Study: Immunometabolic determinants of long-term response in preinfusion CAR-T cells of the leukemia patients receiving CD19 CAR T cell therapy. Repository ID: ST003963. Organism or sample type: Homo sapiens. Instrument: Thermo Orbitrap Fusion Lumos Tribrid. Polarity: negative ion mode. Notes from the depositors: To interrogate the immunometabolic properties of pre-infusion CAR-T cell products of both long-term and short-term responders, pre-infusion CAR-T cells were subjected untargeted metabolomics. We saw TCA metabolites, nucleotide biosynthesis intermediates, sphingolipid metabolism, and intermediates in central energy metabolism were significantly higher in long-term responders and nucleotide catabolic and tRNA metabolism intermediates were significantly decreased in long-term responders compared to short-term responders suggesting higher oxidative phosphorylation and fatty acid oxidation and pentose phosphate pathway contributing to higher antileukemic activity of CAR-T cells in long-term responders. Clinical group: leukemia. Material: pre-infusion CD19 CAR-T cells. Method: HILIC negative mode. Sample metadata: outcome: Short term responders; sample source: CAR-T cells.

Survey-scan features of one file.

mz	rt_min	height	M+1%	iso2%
202.099	8.99	1.6e5	-	-
178.293	8.99	5.8e4	-	-
116.025	9.00	1.7e5	-	-
91.030	9.00	1.5e5	-	-
89.814	9.00	7.6e4	-	-
392.858	9.00	5.6e4	-	-
330.870	9.00	5.0e4	-	-
396.854	9.00	3.7e4	-	-
476.821	9.00	3.4e4	-	-
116.983	9.00	3.3e4	-	-
564.779	9.00	3.0e4	-	-
274.904	9.00	3.0e4	-	-
151.040	9.00	2.7e4	-	-
456.164	9.00	2.6e4	-	-
195.053	9.01	6.4e4	-	-
460.028	9.02	2.1e5	-	-
482.010	9.02	1.7e5	-	-
292.892	9.02	2.7e4	-	-
252.924	9.03	2.9e5	-	-
198.984	9.03	1.9e5	-	-
298.931	9.03	5.7e4	-	-
372.858	9.03	4.5e4	-	-
212.911	9.03	4.5e4	-	-
558.005	9.03	4.0e4	-	-
195.059	9.03	3.9e4	-	-
256.950	9.03	3.6e4	-	-
253.924	9.03	3.5e4	-	-
232.952	9.03	2.6e4	-	-
113.021	9.04	2.9e5	-	-
175.946	9.04	7.5e4	-	-
195.037	9.04	6.8e4	-	-
579.987	9.04	4.9e4	-	-
260.976	9.04	4.5e4	-	-
258.950	9.04	4.1e4	-	-
136.965	9.04	3.7e4	-	-
211.000	9.04	3.4e4	-	-
176.950	9.04	3.0e4	-	-
357.000	9.05	2.3e5	-	-
312.891	9.05	1.5e5	-	-
276.895	9.05	1.5e5	-	-
98.974	9.05	1.1e5	-	-
429.058	9.05	1.0e5	-	-
378.981	9.05	1.0e5	-	-
384.033	9.05	9.9e4	-	-
456.846	9.05	8.2e4	-	-
96.966	9.05	7.5e4	-	-
265.929	9.05	6.5e4	-	-
334.126	9.05	6.0e4	-	-
330.902	9.05	5.7e4	-	-
254.959	9.05	5.7e4	-	-
294.880	9.05	5.6e4	-	-
390.868	9.05	4.9e4	-	-
78.956	9.05	4.7e4	-	-
238.911	9.05	4.4e4	-	-
154.947	9.05	4.4e4	-	-
235.913	9.05	3.9e4	-	-
461.031	9.05	3.3e4	-	-
76.970	9.05	3.2e4	-	-
288.996	9.05	2.8e4	-	-
601.969	9.05	2.8e4	-	-
440.028	9.05	2.8e4	-	-
313.890	9.05	2.7e4	-	-
325.078	9.06	1.9e5	-	-
423.055	9.06	6.0e4	-	-
191.010	9.06	3.5e4	-	-
144.030	9.06	2.8e4	-	-
154.028	9.06	2.7e4	-	-
166.975	9.07	7.1e4	-	-
463.066	9.07	3.6e4	-	-
151.055	9.07	3.1e4	-	-
197.049	9.08	2.6e5	-	-
115.040	9.08	1.9e5	-	-
121.044	9.08	1.6e5	-	-
202.476	9.08	1.4e5	-	-
577.004	9.08	7.9e4	-	-
183.103	9.08	2.8e4	-	-
202.050	9.09	1.1e5	-	-
289.068	9.09	7.9e4	-	-
399.060	9.09	5.2e4	-	-
125.024	9.09	2.9e4	-	-
202.099	9.10	2.1e5	-	-
202.106	9.10	1.1e5	-	-
575.040	9.10	9.5e4	-	-
131.035	9.10	8.2e4	-	-
673.017	9.10	6.2e4	-	-
497.038	9.10	5.3e4	-	-
201.685	9.11	2.7e5	-	-
737.198	9.11	2.7e5	27	-
355.089	9.11	2.6e5	-	-
103.004	9.11	1.9e5	-	-
101.024	9.11	1.7e5	-	-
73.029	9.11	1.6e5	-	-
202.473	9.11	1.6e5	-	-
201.071	9.11	1.4e5	25	-
175.025	9.11	1.4e5	-	-
89.276	9.11	1.1e5	-	-
553.058	9.11	1.0e5	-	-
89.278	9.11	8.1e4	-	-
415.109	9.11	8.1e4	-	-
199.022	9.11	5.7e4	-	-
205.206	9.11	5.0e4	-	-
176.028	9.11	4.7e4	-	-
112.015	9.12	1.6e5	-	-
201.352	9.12	1.4e5	-	-
202.810	9.12	1.3e5	-	-
89.814	9.12	8.0e4	-	-
173.009	9.12	7.1e4	-	-
177.034	9.12	6.1e4	-	-
133.002	9.12	5.6e4	-	-
89.021	9.12	5.3e4	-	-
411.023	9.12	2.9e4	-	-
617.134	9.13	2.7e5	21	-
439.107	9.13	2.4e5	19	-
94.981	9.13	1.3e5	-	-
723.203	9.13	1.1e5	-	-
499.044	9.13	5.4e4	-	-
212.971	9.13	4.6e4	-	-
96.960	9.14	2.3e5	-	-
597.022	9.14	1.8e5	-	-
310.958	9.14	1.2e5	-	-
201.682	9.14	1.1e5	-	-
520.105	9.14	9.3e4	-	-
252.952	9.14	8.2e4	-	-
498.123	9.14	7.5e4	-	-
214.942	9.14	4.4e4	-	-
739.162	9.14	3.8e4	-	-
413.024	9.14	3.4e4	-	-
121.030	9.14	1.7e5	-	-
91.030	9.14	1.3e5	-	-
178.292	9.14	9.7e4	-	-
136.965	9.14	4.6e4	-	-
115.031	9.14	2.9e4	-	-
131.083	9.15	1.2e5	-	-
296.869	9.15	3.4e4	-	-
88.048	9.15	3.2e4	-	-
156.078	9.15	2.9e4	-	-
294.908	9.15	2.6e4	-	-
112.015	9.16	1.3e5	-	-
232.952	9.16	1.0e5	-	-
131.035	9.16	8.3e4	-	-
217.989	9.16	7.8e4	-	-
293.063	9.16	6.2e4	-	-
132.038	9.16	3.6e4	-	-
461.078	9.16	3.0e4	-	-
325.035	9.17	8.3e4	-	-
271.081	9.17	6.8e4	-	-
428.027	9.17	4.7e4	-	-
219.978	9.17	3.9e4	-	-
255.107	9.17	2.9e4	-	-
463.067	9.17	2.9e4	-	-
585.078	9.17	2.8e4	-	-
374.846	9.17	2.8e4	-	-
112.999	9.18	2.6e5	5	-
290.968	9.18	5.5e4	-	-
194.937	9.18	3.8e4	-	-
360.035	9.19	4.8e4	-	-
113.021	9.20	3.1e5	-	-
111.020	9.20	2.9e5	-	-
133.014	9.20	2.3e5	-	-
145.098	9.20	1.7e5	-	-
289.033	9.20	1.5e5	-	-
184.986	9.20	1.2e5	-	-
628.057	9.20	1.2e5	19	-
179.038	9.20	9.7e4	-	-
726.035	9.20	5.4e4	-	-
302.534	9.20	5.2e4	-	-
195.059	9.20	4.1e4	-	-
317.058	9.20	2.7e4	-	-
88.004	9.21	2.3e5	-	-
91.030	9.21	1.4e5	-	-
218.031	9.21	2.7e4	-	-
178.940	9.21	2.6e4	-	-
203.066	9.22	3.6e4	-	-
115.040	9.23	1.9e5	-	-
202.075	9.23	2.6e4	-	-
202.057	9.24	1.4e5	-	-
95.025	9.24	1.3e5	-	-
94.981	9.24	1.3e5	-	-
195.056	9.24	1.0e5	-	-
467.035	9.24	7.8e4	-	-
565.012	9.24	5.3e4	-	-
233.078	9.24	4.5e4	-	-
124.122	9.24	2.3e5	-	-
202.106	9.24	5.8e4	-	-
244.142	9.24	4.0e4	-	-
409.075	9.24	3.5e4	-	-
123.902	9.24	3.0e4	-	-
475.990	9.24	2.6e4	-	-
243.864	9.24	2.6e4	-	-
259.970	9.25	2.2e5	-	-
88.004	9.25	2.0e5	-	-
379.929	9.25	6.4e4	-	-
242.080	9.26	3.0e5	-	-
252.924	9.26	2.8e5	-	-
613.141	9.26	2.3e5	25	-
236.903	9.26	2.1e5	-	-
91.030	9.26	1.3e5	-	-
276.895	9.26	1.1e5	-	-
222.015	9.26	8.4e4	-	-
131.035	9.26	7.9e4	-	-
175.946	9.26	6.8e4	-	-
278.950	9.26	5.3e4	-	-
154.062	9.26	4.5e4	-	-
356.862	9.26	4.2e4	-	-
330.902	9.26	4.1e4	-	-
294.880	9.26	4.0e4	-	-
297.956	9.26	3.1e4	-	-
295.966	9.26	3.1e4	-	-
232.902	9.26	3.0e4	-	-
497.972	9.26	2.9e4	-	-
396.854	9.26	2.8e4	-	-
253.924	9.26	2.8e4	-	-
235.913	9.26	2.7e4	-	-
336.887	9.27	2.8e5	-	-
280.036	9.27	2.0e5	-	-
337.082	9.27	1.8e5	-	-
240.051	9.27	1.2e5	-	-
110.025	9.27	1.0e5	-	-
357.948	9.27	8.0e4	-	-
434.864	9.27	7.6e4	-	-
342.044	9.27	3.1e4	-	-
159.965	9.27	3.1e4	-	-
255.913	9.27	3.1e4	-	-
112.999	9.28	2.6e5	-	-
116.025	9.28	1.6e5	-	-
202.058	9.28	1.3e5	-	-
456.846	9.28	7.0e4	-	-
318.877	9.28	6.7e4	-	-
246.950	9.28	4.1e4	-	-
399.995	9.28	3.3e4	-	-
95.025	9.29	1.1e5	-	-
112.937	9.29	6.1e4	-	-
319.044	9.29	5.2e4	-	-
236.978	9.29	4.3e4	-	-
176.943	9.29	4.2e4	-	-
378.013	9.29	3.1e4	-	-
131.035	9.30	6.6e4	-	-
196.977	9.30	4.8e4	-	-
189.052	9.30	3.1e4	-	-
204.014	9.30	2.9e4	-	-
168.043	9.32	2.7e5	6	-
426.023	9.32	1.1e5	-	-
114.028	9.32	3.1e5	-	-
275.088	9.32	2.7e5	10	-
373.099	9.32	2.9e4	-	-
85.004	9.34	2.8e5	-	-
587.030	9.34	7.7e4	-	-
178.294	9.34	3.8e4	-	-
254.904	9.35	7.1e4	-	-
455.072	9.36	1.9e5	14	-
97.959	9.36	7.8e4	-	-
265.919	9.36	6.9e4	-	-
252.942	9.36	6.3e4	-	-
336.878	9.36	5.6e4	-	-
202.044	9.36	5.1e4	-	-
685.007	9.36	4.0e4	-	-
174.938	9.37	2.8e5	-	-
216.919	9.37	2.8e5	-	-
79.957	9.37	1.2e5	-	-
216.909	9.37	1.0e5	-	-
196.924	9.37	5.5e4	-	-
314.896	9.37	5.3e4	-	-
178.963	9.37	4.5e4	-	-
200.945	9.37	3.3e4	-	-
270.925	9.37	2.6e4	-	-
131.035	9.38	6.7e4	-	-
85.004	9.39	2.6e5	-	-
124.122	9.39	2.1e5	-	-
115.040	9.39	1.7e5	-	-
121.030	9.39	1.5e5	-	-
95.025	9.39	1.1e5	-	-
238.901	9.39	6.2e4	-	-
202.049	9.39	5.9e4	-	-
98.974	9.39	4.2e4	-	-
462.067	9.39	3.1e4	-	-
96.963	9.40	1.3e5	-	-
96.962	9.40	1.2e5	-	-
294.993	9.40	2.9e4	-	-
114.028	9.40	3.1e5	-	-
354.062	9.40	1.5e5	-	-
402.995	9.40	1.2e5	-	-
299.019	9.40	4.9e4	-	-
261.073	9.40	4.9e4	-	-
202.090	9.41	2.3e5	-	-
202.058	9.41	7.2e4	-	-
588.076	9.41	5.2e4	-	-
230.530	9.41	3.6e4	-	-
133.014	9.43	2.1e5	-	-
349.054	9.44	4.5e4	-	-
98.974	9.44	4.3e4	-	-
124.122	9.45	2.1e5	-	-
455.081	9.45	7.1e4	-	-
247.057	9.45	3.8e4	-	-
353.060	9.45	3.3e4	-	-
393.057	9.45	2.6e4	-	-
128.035	9.46	1.6e5	-	-
338.066	9.46	1.3e5	-	-
131.035	9.46	7.2e4	-	-
289.115	9.47	5.5e4	-	-
202.055	9.48	5.3e4	-	-
202.048	9.48	4.4e4	-	-
296.038	9.49	4.6e4	-	-
88.004	9.50	2.1e5	-	-
376.030	9.50	6.4e4	-	-
256.896	9.50	3.3e4	-	-
258.950	9.50	3.2e4	-	-
201.686	9.51	4.2e4	-	-
133.014	9.52	2.4e5	-	-
175.025	9.52	1.0e5	-	-
191.028	9.53	4.5e4	-	-
202.090	9.54	2.7e5	-	-
195.053	9.54	9.0e4	-	-
191.030	9.55	4.0e4	-	-
115.040	9.58	1.8e5	-	-
91.030	9.58	1.3e5	-	-
114.020	9.58	1.2e5	-	-
604.071	9.58	6.9e4	-	-
98.974	9.59	4.0e4	-	-
91.030	9.60	1.3e5	-	-
131.035	9.60	7.1e4	-	-
133.014	9.61	2.5e5	-	-
103.004	9.61	9.6e4	-	-
175.025	9.61	8.5e4	-	-
318.512	9.61	7.5e4	-	-
298.932	9.61	7.0e4	-	-
212.910	9.61	4.7e4	-	-
238.910	9.61	4.5e4	-	-
232.925	9.62	2.4e5	-	-
265.929	9.62	7.5e4	-	-
292.946	9.62	3.3e4	-	-
234.921	9.62	3.0e4	-	-
202.093	9.64	2.0e5	-	-
202.100	9.64	1.2e5	-	-
96.973	9.64	9.7e4	-	-
201.686	9.64	6.5e4	-	-
96.976	9.64	4.7e4	-	-
121.030	9.65	1.6e5	-	-
112.999	9.66	2.6e5	5	-
124.122	9.67	1.9e5	-	-
425.081	9.67	5.3e4	-	-
371.083	9.67	4.5e4	-	-
88.004	9.67	2.1e5	-	-
94.981	9.69	1.3e5	-	-
579.027	9.69	1.2e5	20	-
131.035	9.69	6.7e4	-	-
308.887	9.69	4.7e4	-	-
346.843	9.69	4.2e4	-	-
368.825	9.69	4.1e4	-	-
338.899	9.69	3.4e4	-	-
121.044	9.70	1.5e5	-	-
260.976	9.70	5.9e4	-	-
330.870	9.70	4.9e4	-	-
274.905	9.70	3.4e4	-	-
466.801	9.70	3.3e4	-	-
314.928	9.70	2.6e4	-	-
292.892	9.71	6.4e4	-	-
392.073	9.71	5.8e4	-	-
195.037	9.71	5.2e4	-	-
334.873	9.71	4.7e4	-	-
233.924	9.71	4.2e4	-	-
310.902	9.71	3.9e4	-	-
248.866	9.71	3.2e4	-	-
96.973	9.72	7.4e4	-	-
263.940	9.72	3.2e4	-	-
85.004	9.73	2.4e5	-	-
133.014	9.73	2.3e5	-	-
91.030	9.73	1.5e5	-	-
101.024	9.73	1.4e5	-	-
95.025	9.73	1.4e5	-	-
175.025	9.73	9.2e4	-	-
96.976	9.73	3.5e4	-	-
112.999	9.74	2.6e5	-	-
115.040	9.74	1.7e5	6	-
111.020	9.75	2.8e5	-	-
202.090	9.76	2.5e5	-	-
121.030	9.76	1.7e5	-	-
434.852	9.76	3.1e4	-	-
119.017	9.76	2.0e5	-	-
124.122	9.76	1.9e5	-	-
196.995	9.76	1.2e5	-	-
154.947	9.76	1.1e5	-	-
202.058	9.76	8.8e4	-	-
314.893	9.76	7.6e4	-	-
298.919	9.76	7.6e4	16	-
256.961	9.76	5.2e4	-	-
412.870	9.76	3.6e4	-	-
336.875	9.76	3.1e4	-	-
256.937	9.77	3.1e4	-	-
208.934	9.78	7.3e4	-	-
173.958	9.78	5.4e4	-	-
174.954	9.78	3.9e4	-	-
124.122	9.79	1.8e5	-	-
129.056	9.79	1.5e5	-	-
210.931	9.79	3.5e4	-	-
202.113	9.79	2.8e4	-	-
130.957	9.79	2.7e4	-	-
202.061	9.80	1.8e5	-	-
201.682	9.80	5.2e4	-	-
282.023	9.81	3.2e4	-	-
129.056	9.82	1.4e5	-	-
